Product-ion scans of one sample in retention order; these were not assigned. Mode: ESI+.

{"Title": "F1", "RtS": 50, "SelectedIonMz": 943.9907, "data": [[484.0328,12],[571.9555,11],[591.0433,13],[648.4034,14],[655.8200,10],[664.0162,11],[701.2053,13],[753.3758,11],[872.5329,10],[943.9929,100]]}

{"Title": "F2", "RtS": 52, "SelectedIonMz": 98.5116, "data": [[87.0007,62],[88.0236,100]]}

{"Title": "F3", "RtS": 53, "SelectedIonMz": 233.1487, "data": [[101.0691,33],[179.1096,28],[187.1460,23],[188.0921,34],[189.0557,33],[197.0961,45],[214.1122,36],[215.1432,37],[217.1513,33],[233.1462,100]]}

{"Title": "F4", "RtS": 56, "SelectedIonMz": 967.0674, "data": [[196.9816,23],[275.9926,24],[277.0703,32],[292.9903,24],[605.6738,22],[639.9915,27],[733.7144,25],[790.0103,24],[808.0079,25],[922.0134,100]]}

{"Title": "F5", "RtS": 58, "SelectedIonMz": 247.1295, "data": [[132.1023,45],[184.0948,54],[184.1137,46],[189.1267,49],[190.1313,53],[195.0890,75],[201.1280,100],[202.1261,58],[212.9446,58],[229.1305,85]]}

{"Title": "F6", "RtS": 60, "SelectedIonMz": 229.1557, "data": [[86.1056,36],[99.0448,22],[105.0344,18],[128.1114,17],[149.0589,13],[149.1378,14],[169.0881,12],[182.9852,15],[185.1266,13],[229.1532,100]]}

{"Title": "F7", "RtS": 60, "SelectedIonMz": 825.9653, "data": [[256.9506,25],[263.8990,35],[424.1412,16],[472.9179,16],[602.1125,18],[643.9001,20],[663.4723,18],[789.9731,18],[822.0344,19],[825.9607,100]]}

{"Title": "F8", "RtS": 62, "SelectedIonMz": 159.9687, "data": [[99.9451,24],[101.0591,15],[113.9650,49],[131.9710,30],[141.9615,100],[159.9669,79]]}

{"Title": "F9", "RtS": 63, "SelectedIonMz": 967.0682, "data": [[249.0648,31],[462.9846,29],[584.9399,26],[692.5822,26],[709.0273,35],[737.2027,24],[829.3910,28],[839.8777,29],[922.0089,100],[922.1249,40]]}

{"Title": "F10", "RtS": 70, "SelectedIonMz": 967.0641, "data": [[227.0816,32],[264.9271,40],[337.0970,38],[426.9465,42],[679.2184,39],[770.0317,32],[786.7533,29],[872.6321,32],[922.0037,100],[923.0179,44]]}

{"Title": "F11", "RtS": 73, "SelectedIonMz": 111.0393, "data": [[79.0265,75],[88.0235,95],[91.0330,77],[99.0120,100],[108.0197,64]]}

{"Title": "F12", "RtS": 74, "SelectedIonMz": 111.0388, "data": [[74.9726,51],[79.0174,9],[87.1231,18],[97.0332,51],[99.0126,100],[108.0176,53]]}

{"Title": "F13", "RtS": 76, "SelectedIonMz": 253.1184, "data": [[99.0448,100],[120.0869,66],[122.0885,68],[138.0791,73],[153.1261,82],[166.0855,62],[167.0907,76],[181.1318,62],[219.2118,66],[229.9423,68]]}

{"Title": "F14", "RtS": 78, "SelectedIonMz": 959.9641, "data": [[165.0133,35],[222.9990,45],[225.1087,41],[521.9209,38],[612.9953,35],[719.0722,41],[820.5637,36],[901.8879,37],[957.9913,39],[959.9610,100]]}

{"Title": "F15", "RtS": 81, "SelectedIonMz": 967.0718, "data": [[210.9651,57],[383.6750,47],[559.0166,51],[587.9728,43],[595.9484,43],[617.0626,46],[789.9790,43],[922.0071,100],[923.0166,76],[923.5864,45]]}

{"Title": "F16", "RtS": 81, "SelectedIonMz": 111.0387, "data": [[87.0041,68],[97.0293,36],[99.0114,100],[102.0327,38]]}

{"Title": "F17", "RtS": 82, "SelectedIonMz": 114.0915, "data": [[79.0616,12],[114.0914,100]]}

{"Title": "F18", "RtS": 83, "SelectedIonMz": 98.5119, "data": [[98.5114,100],[98.9855,54]]}

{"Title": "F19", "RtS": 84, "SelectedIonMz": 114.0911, "data": [[96.0780,14],[114.0916,100]]}

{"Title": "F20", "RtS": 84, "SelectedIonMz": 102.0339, "data": [[79.0157,20],[88.0243,100],[97.0277,62],[97.9715,22]]}

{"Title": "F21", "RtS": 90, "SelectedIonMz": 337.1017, "data": [[81.0680,82],[120.0804,75],[125.0363,100],[167.0923,71],[189.0721,56],[203.1251,46],[260.0894,51],[297.2969,71],[319.1479,64],[330.6567,86]]}

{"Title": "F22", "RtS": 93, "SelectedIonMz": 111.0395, "data": [[87.0051,100],[96.0106,71],[98.8846,19],[99.0141,53]]}

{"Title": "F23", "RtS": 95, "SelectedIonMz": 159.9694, "data": [[88.9305,55],[97.0646,70],[99.0469,80],[113.9686,58],[125.9873,64],[141.0865,59],[141.9603,72],[141.9793,74],[159.9728,100]]}

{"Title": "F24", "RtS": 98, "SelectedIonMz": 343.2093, "data": [[92.9626,38],[149.8232,52],[163.0799,35],[167.0394,44],[169.1063,41],[183.1008,100],[184.1030,31],[240.1392,46],[316.1187,45],[326.0065,31]]}

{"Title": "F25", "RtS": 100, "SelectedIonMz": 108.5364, "data": [[87.0027,94],[95.9962,59],[96.0138,100],[97.1018,29]]}

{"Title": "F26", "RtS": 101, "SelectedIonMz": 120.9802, "data": [[84.9621,76],[85.9600,58],[102.0308,87],[111.0410,100]]}

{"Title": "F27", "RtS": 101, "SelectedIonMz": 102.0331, "data": [[88.0217,93],[89.4882,9],[89.5427,22],[89.7648,8],[91.1488,22],[91.4717,19],[92.7845,19],[97.0279,100]]}

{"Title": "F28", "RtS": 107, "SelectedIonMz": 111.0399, "data": [[87.0007,100],[93.9061,52],[96.1072,38],[99.0132,88],[102.0367,91]]}

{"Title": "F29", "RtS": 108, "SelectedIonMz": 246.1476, "data": [[83.0489,42],[113.0585,40],[117.0522,44],[117.0694,53],[146.0586,48],[153.0892,56],[154.9667,70],[172.0948,50],[211.1326,44],[229.1185,100]]}

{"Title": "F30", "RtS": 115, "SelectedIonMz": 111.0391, "data": [[87.0057,100],[92.0240,49],[96.0080,13],[99.0102,46],[100.0327,78]]}

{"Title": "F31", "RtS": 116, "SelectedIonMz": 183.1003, "data": [[81.0717,40],[97.9663,44],[99.0449,71],[99.9492,42],[113.9627,83],[141.0547,42],[141.9592,83],[159.9688,100],[165.0923,58],[183.0991,76]]}

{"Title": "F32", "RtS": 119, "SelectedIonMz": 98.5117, "data": [[75.1276,5],[81.5162,24],[88.0180,25],[90.7507,11],[98.5105,100]]}

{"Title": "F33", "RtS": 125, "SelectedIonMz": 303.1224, "data": [[102.1292,41],[113.0593,35],[137.0581,100],[152.0457,42],[159.1095,39],[182.0910,45],[183.9790,33],[262.0874,33],[263.0828,33],[271.0580,33]]}

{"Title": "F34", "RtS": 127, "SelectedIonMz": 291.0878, "data": [[94.0314,30],[120.0806,30],[139.0381,100],[141.0546,42],[165.0772,34],[176.0552,35],[207.0624,70],[237.1299,36],[257.1834,32],[291.0865,46]]}

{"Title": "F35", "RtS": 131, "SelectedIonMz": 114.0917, "data": [[113.0965,25],[113.9650,24],[114.0669,29],[114.0917,100]]}

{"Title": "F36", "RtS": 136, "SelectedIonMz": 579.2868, "data": [[105.0712,35],[112.0862,37],[157.0974,36],[323.1460,34],[359.9850,42],[369.1169,35],[432.2274,58],[463.1818,37],[531.3279,43],[579.2838,100]]}

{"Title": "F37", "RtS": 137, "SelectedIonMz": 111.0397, "data": [[74.9791,100],[96.0021,46],[99.0093,87]]}

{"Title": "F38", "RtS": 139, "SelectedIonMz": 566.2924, "data": [[195.1642,36],[224.1466,32],[256.0626,31],[281.1357,29],[357.2220,35],[388.1350,29],[403.2260,40],[463.1433,33],[556.9370,36],[566.2910,100]]}

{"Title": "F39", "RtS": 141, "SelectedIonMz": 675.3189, "data": [[171.1135,27],[201.1212,26],[323.1559,57],[325.1638,38],[427.2178,28],[500.2699,44],[528.2690,28],[632.2362,34],[671.7941,28],[675.3198,100]]}

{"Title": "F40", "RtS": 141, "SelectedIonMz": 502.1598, "data": [[101.0832,20],[106.0515,20],[130.0539,21],[136.0783,19],[169.0573,23],[169.1193,20],[243.1523,32],[367.2022,21],[471.1563,19],[502.1616,100]]}

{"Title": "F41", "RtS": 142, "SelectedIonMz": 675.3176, "data": [[192.0826,56],[238.0522,50],[300.1625,100],[313.1605,45],[323.1503,57],[340.1478,49],[449.7651,54],[661.9836,49],[671.8454,66],[675.3168,72]]}

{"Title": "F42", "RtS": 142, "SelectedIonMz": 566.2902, "data": [[191.8981,20],[216.0659,21],[275.2009,24],[322.1667,23],[334.1761,29],[385.2059,20],[403.2274,58],[501.1619,22],[513.3912,24],[566.2936,100]]}

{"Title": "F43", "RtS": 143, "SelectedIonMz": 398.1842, "data": [[115.0755,41],[129.1011,37],[167.0693,100],[288.2023,38],[294.0225,40],[313.1086,41],[335.1798,40],[351.1052,38],[352.1886,38],[381.1259,40]]}

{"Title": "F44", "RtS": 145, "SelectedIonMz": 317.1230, "data": [[86.0935,58],[153.0894,76],[160.0940,67],[186.1099,59],[213.1306,69],[221.0768,100],[250.0354,62],[274.0742,59],[291.0360,80],[315.2007,61]]}

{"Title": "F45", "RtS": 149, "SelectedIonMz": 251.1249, "data": [[86.0946,20],[87.0435,18],[120.0827,20],[161.0614,18],[166.1210,17],[175.1360,34],[195.0892,19],[197.1409,18],[218.0810,19],[251.1268,100]]}

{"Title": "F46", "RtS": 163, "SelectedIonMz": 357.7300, "data": [[100.0764,46],[101.1092,54],[103.0789,49],[131.0487,56],[139.0737,42],[143.1154,100],[152.0874,44],[153.0647,45],[323.8566,46],[341.2178,45]]}

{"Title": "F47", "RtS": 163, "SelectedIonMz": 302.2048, "data": [[113.0628,68],[132.1018,60],[143.1176,60],[144.1226,58],[171.1113,100],[242.0562,62],[261.0682,60],[268.1238,58],[279.2156,59],[288.1078,62]]}

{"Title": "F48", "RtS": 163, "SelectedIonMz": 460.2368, "data": [[87.0434,50],[143.1114,52],[147.1008,100],[163.0997,49],[171.1131,50],[313.1640,50],[324.0176,54],[397.2027,70],[449.7525,49],[460.2385,78]]}

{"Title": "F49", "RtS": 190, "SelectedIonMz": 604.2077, "data": [[99.0429,19],[167.0694,20],[181.0490,23],[185.0444,32],[223.2278,23],[277.1169,19],[441.1505,39],[504.1902,20],[602.2644,32],[604.2070,100]]}

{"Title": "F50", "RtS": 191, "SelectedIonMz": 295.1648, "data": [[133.1025,23],[139.0532,54],[148.0619,22],[161.0941,22],[173.1056,31],[177.1224,22],[186.0827,22],[193.1227,22],[209.1242,28],[295.1679,100]]}

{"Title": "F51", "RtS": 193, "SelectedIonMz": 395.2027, "data": [[123.0437,24],[137.0346,27],[144.9556,27],[155.0733,26],[161.0597,28],[162.0619,31],[242.1891,27],[392.9196,33],[393.1933,45],[395.2056,100]]}

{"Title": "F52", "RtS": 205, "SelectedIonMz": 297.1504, "data": [[133.0668,100],[139.0809,59],[151.0422,52],[163.0480,56],[213.0950,53],[237.0922,99],[251.1401,55],[279.1367,88],[280.1458,53],[286.0608,66]]}

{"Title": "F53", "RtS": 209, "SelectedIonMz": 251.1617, "data": [[95.0520,53],[101.0612,60],[108.8955,53],[134.9807,42],[151.1158,59],[206.1168,51],[209.0324,72],[215.0678,43],[215.1436,47],[251.1609,100]]}

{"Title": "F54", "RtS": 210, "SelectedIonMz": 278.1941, "data": [[109.0636,50],[127.0831,43],[145.0755,42],[171.1355,39],[179.0832,50],[191.1252,42],[217.1589,43],[233.1096,48],[249.8878,50],[278.1913,100]]}

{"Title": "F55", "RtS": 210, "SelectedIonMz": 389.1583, "data": [[151.0792,72],[167.0695,100],[170.0954,79],[173.1345,68],[179.0735,73],[201.1244,65],[206.1225,68],[349.1118,67],[361.1516,65],[369.1744,86]]}

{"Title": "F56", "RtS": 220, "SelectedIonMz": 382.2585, "data": [[115.1096,36],[149.0675,36],[174.1481,27],[205.1246,29],[211.1356,27],[290.2104,75],[311.1690,26],[350.3308,26],[363.2965,26],[382.2571,100]]}

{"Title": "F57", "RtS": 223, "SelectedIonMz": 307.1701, "data": [[107.0672,51],[109.1050,57],[149.0942,68],[169.0856,52],[185.1375,58],[192.1459,55],[205.0989,55],[233.1184,53],[271.1592,100],[272.1489,59]]}

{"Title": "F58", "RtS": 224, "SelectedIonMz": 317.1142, "data": [[99.0438,83],[146.0226,82],[149.0640,84],[179.0803,74],[227.0217,86],[231.0651,88],[281.1788,77],[282.1830,100],[291.1593,82],[299.1494,96]]}

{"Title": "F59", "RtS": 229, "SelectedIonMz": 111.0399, "data": [[87.0082,45],[88.0199,50],[97.0314,67],[99.0102,52],[109.0781,20],[111.0415,100]]}

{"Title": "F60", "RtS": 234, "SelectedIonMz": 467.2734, "data": [[96.0567,20],[139.0558,20],[227.1279,24],[239.0747,24],[249.1153,21],[391.7189,22],[433.2791,21],[447.2561,20],[449.2592,20],[467.2705,100]]}

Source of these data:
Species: Homo sapiens
MS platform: maXis
Time: week 9
Treatment: personal products resumed
Clinical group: healthy
Method: C18 positive ESI, maXis Q-TOF
Material: skin swab, Foot
Data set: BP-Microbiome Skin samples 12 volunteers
